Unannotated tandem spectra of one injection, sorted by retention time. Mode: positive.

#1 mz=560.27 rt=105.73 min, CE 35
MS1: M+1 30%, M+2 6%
245.181:815
316.178:258
360.919:52
374.157:88
392.284:999
412.962:44
469.800:48
476.740:58
516.883:99
520.213:76
522.762:263
527.642:39
529.202:134
532.777:56
534.056:52
542.306:167
547.539:58
548.224:62

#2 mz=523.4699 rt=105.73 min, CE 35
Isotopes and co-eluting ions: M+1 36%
211.045:159
319.985:162
407.167:164
416.652:179
417.488:166
467.215:290
478.832:999
479.738:377
481.375:195
485.829:188
493.996:204
496.350:516
505.119:222
510.253:286
512.259:324
512.918:321
515.891:258
519.588:140

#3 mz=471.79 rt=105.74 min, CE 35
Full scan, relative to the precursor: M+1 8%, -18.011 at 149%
247.992:281
262.301:247
366.069:218
412.121:249
427.670:280
428.514:206
429.369:211
431.386:310
439.787:480
443.369:885
444.255:650
445.101:486
448.437:999
450.424:790
451.478:373
453.818:565
454.853:365
459.445:712

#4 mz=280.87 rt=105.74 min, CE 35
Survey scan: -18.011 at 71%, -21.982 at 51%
249.065:31
262.809:999
265.077:632

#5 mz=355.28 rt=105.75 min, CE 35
150.879:128
183.110:153
211.011:668
239.096:172
266.858:280
298.706:128
309.081:135
311.022:383
313.928:999
314.834:211
326.913:250
332.978:130
334.274:982
336.719:367
340.947:310
341.854:926
346.285:216
350.770:215

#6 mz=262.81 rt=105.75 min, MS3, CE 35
172.893:999
174.771:889
190.717:462
209.138:119
218.872:173
232.828:76
244.833:90

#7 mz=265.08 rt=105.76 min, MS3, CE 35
249.055:999

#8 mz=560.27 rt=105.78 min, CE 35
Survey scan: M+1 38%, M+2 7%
245.096:616
316.163:316
392.268:999
470.780:55
476.907:145
480.448:67
489.048:61
518.769:50
522.857:151
525.526:72
532.676:67
536.704:61
539.602:67
541.491:57
542.412:137
544.523:111
551.871:48
560.275:58

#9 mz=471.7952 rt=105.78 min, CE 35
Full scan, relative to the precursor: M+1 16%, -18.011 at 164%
158.156:261
374.056:83
399.729:121
410.685:42
415.707:26
431.864:48
439.226:199
442.158:98
448.383:345
451.276:65
454.019:999
458.237:277
463.891:134
465.472:278

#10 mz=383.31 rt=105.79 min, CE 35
155.186:130
183.062:138
210.905:171
239.134:425
284.171:372
324.295:152
341.930:999
342.916:180
348.048:291
351.114:169
354.710:225
355.947:142
359.888:540
362.168:405
365.025:483
369.265:949
369.958:591
377.148:487

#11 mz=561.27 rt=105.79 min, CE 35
216.929:133
245.166:999
246.166:220
316.306:500
392.222:976
393.254:535
413.323:170
476.941:495
477.844:105
489.576:120
500.964:142
524.304:156
525.595:349
526.367:209
531.729:196
542.706:177
543.869:95
552.431:155

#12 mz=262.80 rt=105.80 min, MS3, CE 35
166.897:29
172.863:733
174.850:999
190.732:317
207.100:22
218.841:309
221.733:25
236.531:23
244.813:126
247.690:21

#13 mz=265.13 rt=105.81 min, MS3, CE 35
249.068:999

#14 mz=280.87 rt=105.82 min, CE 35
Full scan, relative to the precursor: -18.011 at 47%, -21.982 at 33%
143.138:22
208.017:118
214.939:58
248.935:87
253.147:140
260.061:167
262.858:999
265.168:973
267.303:192

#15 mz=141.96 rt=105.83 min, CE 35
97.854:999
113.815:29

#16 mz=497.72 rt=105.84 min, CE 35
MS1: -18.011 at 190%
215.034:110
271.156:558
284.352:76
352.099:229
410.733:119
421.782:280
424.288:460
433.099:237
454.013:284
456.938:85
458.286:999
461.297:407
479.665:111
483.404:888
486.154:667
486.792:179

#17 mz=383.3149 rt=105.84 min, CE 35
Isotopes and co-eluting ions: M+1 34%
150.970:204
229.187:234
264.837:210
284.342:312
323.076:147
324.142:172
342.051:873
342.892:178
353.044:205
355.259:376
357.923:216
359.737:999
363.397:592
368.997:682
369.913:282
373.793:170
374.685:175
378.053:326

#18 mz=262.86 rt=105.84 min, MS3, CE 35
128.813:27
152.199:29
172.857:999
174.860:852
190.844:350
216.855:27
218.990:338
236.863:35
244.798:23

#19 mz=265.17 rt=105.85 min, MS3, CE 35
248.965:999

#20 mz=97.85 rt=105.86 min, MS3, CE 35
56.917:999

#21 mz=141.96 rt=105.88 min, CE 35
100.850:49
113.880:999

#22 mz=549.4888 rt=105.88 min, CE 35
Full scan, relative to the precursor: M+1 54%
239.000:509
392.989:236
461.881:631
477.829:972
487.781:308
495.488:204
512.433:211
514.227:999
515.054:353
516.380:211
520.186:312
522.584:231
523.599:208
531.037:624
533.000:931
533.693:513
536.326:208
541.740:603

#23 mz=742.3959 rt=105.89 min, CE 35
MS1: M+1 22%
284.105:681
320.332:213
395.352:186
397.224:545
468.408:230
496.161:463
567.344:148
595.390:632
598.622:238
641.577:156
652.895:705
667.933:415
682.028:212
694.388:538
698.128:444
721.515:400
724.256:348
726.598:999

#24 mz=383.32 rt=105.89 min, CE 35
138.944:177
151.007:187
155.031:309
210.956:165
238.852:290
284.141:567
323.338:236
324.124:322
325.094:184
337.109:360
338.043:331
339.207:726
342.128:999
342.958:554
363.210:173
364.856:165
371.686:693
373.868:904

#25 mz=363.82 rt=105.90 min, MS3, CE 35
273.970:60
291.909:124
318.829:894
319.907:999

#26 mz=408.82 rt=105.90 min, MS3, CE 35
318.879:999
363.721:21

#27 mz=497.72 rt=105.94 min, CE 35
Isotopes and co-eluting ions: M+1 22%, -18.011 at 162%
284.301:266
363.862:288
452.245:218
454.553:216
455.178:233
459.988:255
461.062:251
462.005:194
466.390:178
469.063:206
469.780:483
470.499:198
477.044:204
477.700:259
479.110:462
479.864:999
482.829:534
484.871:240

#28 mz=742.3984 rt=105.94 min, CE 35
284.221:265
324.099:130
365.388:123
383.087:123
397.187:327
468.523:270
478.324:182
496.309:999
567.239:139
595.362:533
625.594:207
651.699:175
667.464:111
668.746:170
698.700:167
714.382:253
717.534:119
724.273:137

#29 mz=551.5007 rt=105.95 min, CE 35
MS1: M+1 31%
363.826:180
461.978:195
476.861:563
477.800:727
479.922:185
487.076:589
489.573:263
507.037:264
507.801:200
514.494:500
515.355:205
523.614:360
524.343:182
528.534:314
532.931:999
533.586:464
535.799:706
539.614:620

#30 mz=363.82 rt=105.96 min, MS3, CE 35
273.728:45
291.844:104
318.847:999
319.817:852

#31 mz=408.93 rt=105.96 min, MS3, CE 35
318.916:999

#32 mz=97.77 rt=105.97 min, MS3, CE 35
56.807:999

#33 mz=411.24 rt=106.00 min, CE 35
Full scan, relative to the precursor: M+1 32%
183.137:40
239.041:38
250.073:24
310.074:84
312.130:132
320.868:307
349.885:252
352.073:23
353.242:65
370.254:999
384.422:56
387.674:147
390.873:45
398.361:37
402.806:60
403.706:31

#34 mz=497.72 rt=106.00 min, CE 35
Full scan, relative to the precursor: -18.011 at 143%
280.136:134
356.976:84
366.125:118
432.146:249
437.338:132
445.770:467
448.182:125
451.430:440
456.728:395
462.393:107
463.948:92
469.203:288
473.272:308
475.005:76
476.739:999
477.451:532
483.754:303
488.414:491

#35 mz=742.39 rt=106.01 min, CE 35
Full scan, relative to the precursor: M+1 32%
283.762:268
336.969:289
383.052:213
383.747:236
397.399:630
478.263:246
482.476:441
496.339:779
595.531:999
611.566:546
650.456:215
652.790:240
667.672:386
688.988:693
705.162:605
706.223:241
724.531:530
730.489:377

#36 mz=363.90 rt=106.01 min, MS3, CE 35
273.779:81
291.837:51
318.770:999
319.806:881
336.167:22

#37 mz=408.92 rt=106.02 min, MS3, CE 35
294.561:115
318.896:999
363.952:76

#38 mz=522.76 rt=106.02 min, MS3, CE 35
416.635:159
434.579:25
478.797:999
496.542:276
497.338:29

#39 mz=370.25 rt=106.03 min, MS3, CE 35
170.299:45
189.939:34
212.166:31
310.218:232
312.124:999
342.863:41
355.067:155

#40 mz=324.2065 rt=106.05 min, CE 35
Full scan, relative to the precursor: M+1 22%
212.132:25
268.170:999

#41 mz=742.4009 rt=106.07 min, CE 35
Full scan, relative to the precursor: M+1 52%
284.211:388
327.978:242
383.380:211
397.342:211
435.114:111
478.370:200
496.504:999
567.512:431
577.472:126
595.368:826
635.970:145
638.817:503
643.404:346
651.645:289
652.747:141
668.549:165
674.704:172
724.374:396

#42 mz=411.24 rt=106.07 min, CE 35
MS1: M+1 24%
154.891:22
309.973:45
312.176:131
320.807:240
321.702:40
349.875:108
352.137:64
353.034:49
355.227:25
368.019:30
370.060:999
370.741:61
383.069:35
388.254:40
394.338:65
397.760:46
399.340:32
406.786:34

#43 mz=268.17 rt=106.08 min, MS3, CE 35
212.075:999
252.161:71

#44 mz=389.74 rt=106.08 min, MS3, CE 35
283.817:502
300.886:25
301.800:168
345.861:999
346.752:99
361.947:65
363.866:110
379.925:25

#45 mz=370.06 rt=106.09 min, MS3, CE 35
296.369:30
310.204:419
312.158:999
326.678:23
337.751:67
355.095:109

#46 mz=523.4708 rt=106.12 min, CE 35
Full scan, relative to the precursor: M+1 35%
183.232:126
239.194:170
435.967:117
449.653:71
467.738:79
475.198:85
478.702:999
479.907:351
482.045:199
483.314:110
485.962:773
486.862:69
495.311:116
496.259:300
505.753:593
508.350:441
509.504:138
514.063:143

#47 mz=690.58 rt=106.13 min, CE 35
406.859:220
532.759:359
561.284:340
577.074:156
598.343:700
602.073:339
641.961:999
649.622:386
658.159:185
659.361:599
662.699:293
667.323:670
668.576:122
672.589:586

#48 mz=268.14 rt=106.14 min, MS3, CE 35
212.059:999
252.176:55

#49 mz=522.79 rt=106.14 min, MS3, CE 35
416.788:120
434.813:67
478.763:999
479.725:44
496.270:161
497.139:24

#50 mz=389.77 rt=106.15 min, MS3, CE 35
283.715:832
301.773:292
315.685:129
316.628:21
345.824:999
346.744:77
348.674:34
361.741:162
362.793:44
363.949:119
379.624:33
381.989:41

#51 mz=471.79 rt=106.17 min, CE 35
220.043:75
290.200:67
374.227:55
381.781:92
391.964:76
395.811:32
400.338:349
414.040:90
421.127:103
422.772:186
430.099:230
431.813:707
442.484:72
447.724:104
450.795:98
453.899:999

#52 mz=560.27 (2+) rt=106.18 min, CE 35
245.132:293
265.326:25
279.364:122
291.125:66
392.377:999
413.550:148
445.821:191
484.745:73
502.053:193
509.975:47
516.981:156
522.698:72
523.345:78
536.497:210
542.424:186
552.472:92
713.276:59
925.900:73

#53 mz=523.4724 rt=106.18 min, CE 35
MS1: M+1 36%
238.728:95
281.242:124
289.218:76
433.790:182
472.555:160
473.404:77
478.704:999
479.832:249
485.835:112
487.370:95
494.194:112
495.126:110
496.302:313
497.412:75
502.880:369
505.237:99
508.609:139
511.719:79

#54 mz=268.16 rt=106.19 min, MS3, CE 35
212.052:999
252.182:45

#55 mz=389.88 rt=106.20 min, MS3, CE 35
283.804:621
301.715:155
315.831:48
317.988:23
345.766:999
346.930:99
361.889:164
363.758:300
380.028:30

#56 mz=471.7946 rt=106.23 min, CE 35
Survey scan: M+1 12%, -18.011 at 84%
227.183:307
338.292:310
346.270:468
361.767:357
411.809:243
415.318:380
434.338:682
435.847:251
447.810:721
448.766:560
450.252:352
451.255:378
453.680:919
454.327:905
456.303:377
458.009:999
463.110:275
466.699:566

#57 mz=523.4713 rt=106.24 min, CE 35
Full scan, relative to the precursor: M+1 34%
210.978:192
334.696:88
427.429:88
435.411:159
449.979:89
462.888:79
468.207:101
478.842:999
479.762:449
481.774:68
486.001:361
486.832:256
496.039:379
496.840:172
503.337:107
505.797:114
513.161:122
514.446:101

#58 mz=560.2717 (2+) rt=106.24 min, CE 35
245.142:736
316.123:119
392.232:999
413.362:62
474.625:125
486.948:123
513.989:119
522.855:484
532.281:108
533.131:167
539.168:81
542.422:227
544.548:93
545.809:145
546.773:132
555.894:92
805.608:132
973.006:68

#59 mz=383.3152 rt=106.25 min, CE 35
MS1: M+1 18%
155.094:196
210.913:413
239.185:285
282.322:176
284.059:359
325.114:130
331.002:113
341.985:999
342.881:413
353.772:169
356.038:488
363.444:277
364.891:128
367.240:184
369.335:495
369.950:133
372.391:185
378.330:313

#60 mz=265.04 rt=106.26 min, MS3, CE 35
248.974:999

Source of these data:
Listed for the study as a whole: food metagenome, blank sample
MS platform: LTQ-FT (Thermo Fisher Scientific)
Sample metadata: organism: food metagenome; food: Cheeses (processed)
Title: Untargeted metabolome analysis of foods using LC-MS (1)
